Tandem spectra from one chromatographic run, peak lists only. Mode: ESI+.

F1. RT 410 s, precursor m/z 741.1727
224.9349	16%
368.9950	7%
493.2690	8%
511.1306	10%
517.1863	8%
529.1223	14%
545.1565	8%
563.2607	15%
581.1721	21%
649.1893	9%
682.2510	9%
683.1583	10%
687.1324	33%
705.2054	59%
706.2803	12%
722.6539	17%
723.2687	100%
724.3089	24%

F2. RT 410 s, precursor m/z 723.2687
207.1897	3%
225.0923	5%
249.1765	3%
429.1732	3%
497.2521	3%
509.2617	3%
511.1863	6%
523.2574	3%
541.3737	3%
545.2662	5%
549.3022	5%
563.2333	12%
581.1647	11%
669.3463	3%
687.2499	38%
688.3497	5%
705.1793	100%
706.2944	11%

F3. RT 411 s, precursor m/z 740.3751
225.0551	12%
384.1763	6%
451.2586	7%
493.1799	6%
511.1298	10%
517.2304	8%
529.1056	9%
545.2091	6%
563.2391	14%
581.1946	17%
647.4000	5%
681.4059	7%
682.2496	10%
683.2037	7%
687.1959	24%
705.1495	48%
721.2983	6%
723.1385	100%

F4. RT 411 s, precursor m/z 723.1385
225.1225	3%
421.1727	2%
493.1860	3%
495.2012	4%
511.1489	5%
513.2254	3%
521.4092	2%
539.1810	3%
541.2320	3%
549.2281	5%
563.2143	10%
567.2859	5%
581.1562	7%
669.2969	6%
687.2018	35%
703.2884	5%
705.1982	100%
721.2664	3%

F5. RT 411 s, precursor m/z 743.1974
224.9336	15%
511.2948	7%
513.1904	6%
517.2754	9%
529.2303	9%
545.1862	7%
563.1973	10%
581.1802	22%
582.3087	12%
683.1693	11%
687.2609	26%
688.2546	15%
705.1893	42%
706.1985	27%
723.2250	100%
724.1619	64%
725.2471	11%
741.2759	10%

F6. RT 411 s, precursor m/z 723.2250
225.0530	5%
291.1516	4%
369.2375	4%
447.1476	4%
495.2215	3%
511.2088	6%
549.1870	4%
563.1166	17%
564.1485	5%
565.4646	4%
567.2899	6%
581.1684	10%
582.2391	4%
669.4249	4%
687.3492	33%
688.2668	17%
705.2926	100%
706.2957	49%

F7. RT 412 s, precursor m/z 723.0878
225.0100	7%
493.2648	5%
511.1793	11%
545.2380	4%
549.1297	5%
563.1204	19%
567.2132	5%
581.1389	9%
629.1927	5%
631.2741	4%
647.2363	8%
665.2431	7%
669.3278	6%
687.2191	36%
688.3123	8%
703.2726	6%
705.1669	100%
706.2111	27%

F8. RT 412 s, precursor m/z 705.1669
470.9068	3%
493.2919	9%
495.2614	4%
511.2560	8%
521.2074	3%
537.2726	5%
539.2353	4%
545.1797	11%
549.2228	6%
563.1201	15%
565.1689	8%
567.4576	4%
631.2753	4%
649.3033	3%
669.4174	18%
685.3216	3%
687.2260	100%
688.4031	23%

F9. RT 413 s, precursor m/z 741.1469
207.1926	5%
225.1504	12%
493.2292	6%
511.1516	7%
517.3525	6%
529.1592	8%
545.2650	7%
563.1530	12%
581.2210	20%
649.3150	6%
669.3185	5%
682.2778	7%
683.2486	9%
687.2471	28%
705.2070	49%
706.3271	7%
723.1353	100%
724.3862	15%

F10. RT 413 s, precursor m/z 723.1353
225.0629	5%
445.0028	4%
493.2067	7%
495.1525	4%
511.1895	9%
521.2861	4%
549.2216	3%
563.1102	10%
581.3448	9%
582.8979	3%
631.2070	3%
669.2419	7%
686.6268	4%
687.2926	28%
688.4117	3%
703.4039	4%
705.1535	100%
706.2768	18%

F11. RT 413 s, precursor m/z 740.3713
225.1187	11%
369.1469	4%
451.2800	5%
493.1465	5%
495.1854	4%
511.2586	6%
517.3557	5%
529.2642	8%
545.3563	5%
563.2062	11%
581.2500	18%
669.2383	5%
682.2195	4%
683.2081	4%
687.2028	22%
705.2063	44%
721.1871	5%
723.2259	100%

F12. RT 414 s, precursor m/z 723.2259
209.0749	2%
225.1579	3%
493.1850	3%
495.2682	4%
511.2798	6%
513.0861	3%
541.3500	3%
545.2053	6%
549.1305	3%
563.0687	7%
567.2148	4%
581.0719	7%
631.0773	2%
669.4159	4%
687.3330	33%
703.3526	3%
705.2168	100%
721.2486	7%

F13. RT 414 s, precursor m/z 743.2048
225.0479	18%
451.1472	7%
511.1202	9%
517.2762	7%
529.1326	10%
545.2905	7%
563.2465	11%
581.1995	17%
582.2253	10%
683.1191	10%
687.2308	24%
688.2727	14%
705.2408	46%
706.2847	28%
723.2790	100%
724.2827	59%
725.2026	10%
741.2722	9%

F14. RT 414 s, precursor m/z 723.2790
225.0443	5%
397.2548	3%
493.1349	8%
494.2968	3%
495.3422	5%
511.1178	11%
513.2303	4%
549.1503	7%
563.2591	11%
564.3109	9%
567.2553	7%
568.1120	3%
581.2874	11%
669.2669	5%
687.2015	34%
688.3298	16%
705.2374	100%
706.3814	56%

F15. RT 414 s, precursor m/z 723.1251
207.1210	4%
225.1053	6%
368.1599	5%
493.2644	4%
511.1207	12%
545.2795	6%
549.1986	6%
563.1956	16%
564.2720	5%
581.0569	10%
647.2783	7%
665.2691	7%
669.3284	5%
687.2514	34%
688.3692	9%
703.2879	4%
705.1567	100%
706.3012	25%

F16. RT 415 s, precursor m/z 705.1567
387.1756	3%
493.2867	3%
495.1175	6%
497.1491	4%
511.1685	4%
545.2798	5%
549.3314	13%
563.3663	10%
564.4380	3%
565.3488	6%
567.2681	4%
631.2960	3%
647.3020	3%
669.2446	7%
686.1071	3%
687.2261	100%
688.2197	20%
703.4730	4%

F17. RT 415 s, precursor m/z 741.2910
225.0789	14%
451.3032	7%
493.1595	6%
511.1453	9%
517.1929	7%
529.1800	10%
545.2296	8%
563.1685	16%
581.1356	18%
649.2515	5%
669.3129	6%
682.0657	5%
683.1996	10%
687.2919	27%
705.2441	54%
706.3988	11%
723.2056	100%
724.2849	22%

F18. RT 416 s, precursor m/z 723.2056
225.1029	3%
301.1453	3%
493.1796	6%
494.4497	3%
511.1266	7%
513.2341	4%
545.2753	4%
549.2928	4%
563.3942	15%
567.0292	4%
581.2313	8%
665.2432	3%
669.1827	3%
687.2889	36%
688.3708	6%
704.1819	4%
705.2755	100%
706.2975	20%

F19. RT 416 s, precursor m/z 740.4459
225.0754	10%
369.0632	4%
451.2711	5%
493.2477	7%
511.0659	8%
513.1979	4%
517.3196	8%
529.1340	8%
545.2245	6%
563.2621	12%
581.2612	18%
649.2307	4%
669.3018	7%
683.1606	6%
687.2966	28%
705.1942	49%
721.3522	4%
723.1563	100%

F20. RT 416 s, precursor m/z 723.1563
225.1021	3%
303.1069	3%
369.2961	3%
421.1559	2%
493.1745	6%
495.3335	3%
510.9447	7%
539.1867	3%
549.1959	3%
563.2718	12%
567.1993	5%
581.3292	9%
631.2258	2%
669.1798	3%
687.2823	26%
703.2809	5%
705.2802	100%
721.2314	4%

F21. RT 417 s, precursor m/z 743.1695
225.1119	15%
493.2529	7%
511.1852	7%
517.2459	8%
529.0967	10%
563.1647	11%
581.1619	23%
582.2124	9%
669.1736	7%
683.1330	8%
687.2205	23%
688.2272	13%
705.2068	48%
706.2032	26%
723.1907	100%
724.2576	51%
725.3828	9%
741.2068	10%

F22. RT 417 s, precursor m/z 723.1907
493.2239	5%
495.2951	3%
511.2274	6%
513.2307	4%
541.0330	4%
545.2587	5%
549.3859	4%
563.1806	14%
564.3317	4%
567.2564	3%
581.2714	11%
582.3169	6%
647.2862	3%
670.1892	3%
687.1856	38%
688.2644	20%
705.2397	100%
706.2048	53%

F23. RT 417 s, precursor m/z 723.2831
225.1138	6%
368.2397	5%
493.2849	5%
511.2253	9%
545.1553	6%
549.2936	5%
563.0280	16%
565.2974	4%
581.1507	9%
647.3449	7%
665.2798	10%
669.3564	5%
687.1953	30%
688.3319	9%
703.2098	4%
705.2382	100%
706.2148	23%
723.2729	4%

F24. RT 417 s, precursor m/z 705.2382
207.1224	3%
425.0627	3%
493.2470	13%
495.1682	4%
531.2774	4%
545.3199	5%
549.1589	5%
563.2730	19%
564.2104	4%
565.3077	10%
567.1929	4%
631.3130	7%
647.2910	4%
669.3450	4%
685.2797	4%
687.2310	100%
688.3405	33%
703.1926	5%

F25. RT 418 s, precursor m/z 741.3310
225.0989	14%
451.3525	5%
493.2526	6%
511.2674	7%
517.2147	7%
529.1696	9%
545.1837	6%
563.1125	13%
581.1340	17%
649.2083	5%
669.3690	5%
683.2193	8%
687.3317	25%
688.2923	5%
705.2521	48%
706.3176	12%
723.1994	100%
724.2432	21%

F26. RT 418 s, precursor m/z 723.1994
225.0513	4%
317.0011	2%
341.1219	2%
509.2038	2%
511.2529	7%
513.1459	3%
529.1718	2%
549.1823	4%
563.2194	9%
567.2012	5%
581.2068	9%
665.3795	3%
669.4160	4%
687.3359	26%
688.2903	5%
705.2440	100%
706.3096	18%
721.3032	2%

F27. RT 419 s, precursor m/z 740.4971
207.0807	5%
225.0339	13%
369.2360	5%
451.2698	5%
493.1195	6%
511.0694	6%
517.2266	6%
529.1042	9%
545.2897	6%
563.2387	11%
581.1758	19%
649.3217	5%
669.3133	7%
682.2697	6%
683.2280	5%
687.2719	27%
705.3174	45%
723.1836	100%

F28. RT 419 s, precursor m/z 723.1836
225.0993	3%
493.2255	5%
495.2078	3%
511.2702	7%
539.1901	3%
541.1752	3%
545.1608	5%
549.2642	5%
563.2949	10%
567.2050	4%
581.2219	5%
665.1704	2%
669.2597	6%
687.2982	37%
703.3713	5%
705.2424	100%
706.2499	2%
721.1693	4%

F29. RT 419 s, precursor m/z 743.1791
225.0910	15%
493.2408	7%
511.2144	6%
517.1168	8%
529.1785	10%
563.2371	12%
581.1687	19%
582.1334	8%
669.3089	7%
683.2270	7%
687.2749	24%
688.2968	12%
705.2709	46%
706.2466	22%
723.3248	100%
724.2369	50%
725.2675	7%
741.3513	9%

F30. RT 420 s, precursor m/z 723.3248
225.0409	4%
373.1482	4%
493.1188	7%
495.3001	3%
511.1447	10%
512.1724	3%
549.3788	4%
563.2026	6%
567.3251	3%
581.3364	10%
631.2489	5%
647.2518	3%
650.3002	3%
669.3014	7%
687.2716	30%
688.3025	14%
705.2348	100%
706.3329	55%

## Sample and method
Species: Natronocalculus amylovorans
Acquired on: LTQ XL
Preparation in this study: Freeze-dried biomass extracted by modified Bligh-Dyer, redissolved in hexane:isopropanol:water, analysed by normal-phase HPLC-ion trap MS (LTQ XL).
Material: archaeal biomass lipid extract
Setting: hypersaline lake isolate
Data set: Lipidome of archaea From Hypersaline Lakes2
